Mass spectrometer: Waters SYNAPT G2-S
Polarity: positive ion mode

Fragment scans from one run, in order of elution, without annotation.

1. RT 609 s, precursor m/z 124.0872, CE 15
[
[107.9815, 15]
[114.9954, 16]
[124.0899, 100]
]

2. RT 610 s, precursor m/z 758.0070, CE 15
[
[133.0887, 54]
[147.0676, 54]
[281.0547, 59]
[450.0012, 54]
[545.2064, 57]
[673.2363, 50]
[683.6665, 60]
[690.4577, 50]
[728.4031, 57]
[758.0043, 100]
]

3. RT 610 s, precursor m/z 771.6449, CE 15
[
[149.0986, 3]
[258.0276, 3]
[517.0069, 3]
[522.4462, 3]
[639.7014, 3]
[738.4590, 4]
[738.9692, 3]
[738.9872, 5]
[740.0524, 3]
[771.6447, 100]
]

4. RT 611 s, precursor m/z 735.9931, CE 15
[
[372.4483, 70]
[439.3709, 77]
[440.3843, 63]
[465.3862, 61]
[465.4038, 67]
[520.9209, 73]
[521.4503, 60]
[688.6635, 87]
[702.4312, 80]
[735.9949, 100]
]

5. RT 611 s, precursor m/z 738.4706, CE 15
[
[362.7590, 8]
[439.3824, 11]
[465.3899, 13]
[465.4052, 12]
[577.5104, 13]
[672.4252, 10]
[672.4359, 27]
[703.5842, 6]
[726.9520, 7]
[738.4758, 100]
]

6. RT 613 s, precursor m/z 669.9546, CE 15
[
[132.0886, 36]
[144.0802, 30]
[190.0347, 35]
[284.8411, 29]
[415.4138, 30]
[421.2314, 31]
[464.2509, 36]
[532.6131, 30]
[661.4394, 45]
[669.9553, 100]
]

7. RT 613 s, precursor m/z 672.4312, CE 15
[
[282.9832, 1]
[285.3272, 1]
[496.8921, 1]
[503.0809, 1]
[518.1149, 1]
[526.3440, 1]
[600.9388, 1]
[647.0465, 1]
[662.9398, 1]
[672.4327, 100]
]

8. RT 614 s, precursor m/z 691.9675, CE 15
[
[244.0946, 50]
[352.8918, 100]
[414.2343, 36]
[420.8852, 39]
[445.7021, 41]
[466.7923, 81]
[527.8536, 56]
[574.2089, 42]
[656.5696, 42]
[688.6230, 56]
]

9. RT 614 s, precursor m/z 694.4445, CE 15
[
[227.1954, 38]
[262.9856, 100]
[311.2933, 49]
[425.3235, 49]
[456.0646, 43]
[483.9551, 38]
[565.0491, 36]
[628.9041, 85]
[650.8842, 44]
[651.4268, 70]
]

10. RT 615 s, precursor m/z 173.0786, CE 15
[
[120.0831, 49]
[130.0676, 62]
[132.0795, 72]
[137.0919, 100]
[141.0713, 62]
[145.0730, 90]
[145.0828, 56]
[158.0805, 79]
[158.0966, 56]
[173.0820, 51]
]

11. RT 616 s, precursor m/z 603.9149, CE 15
[
[133.0878, 100]
[134.0893, 84]
[312.1180, 97]
[377.2137, 82]
[386.6938, 73]
[547.8432, 77]
[551.2133, 77]
[555.3556, 96]
[595.9026, 89]
[603.9109, 77]
]

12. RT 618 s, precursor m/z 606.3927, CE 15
[
[135.0550, 6]
[184.8917, 6]
[199.0014, 5]
[234.0890, 7]
[268.8495, 6]
[317.1830, 6]
[368.7912, 5]
[427.3022, 5]
[529.4794, 6]
[606.3949, 100]
]
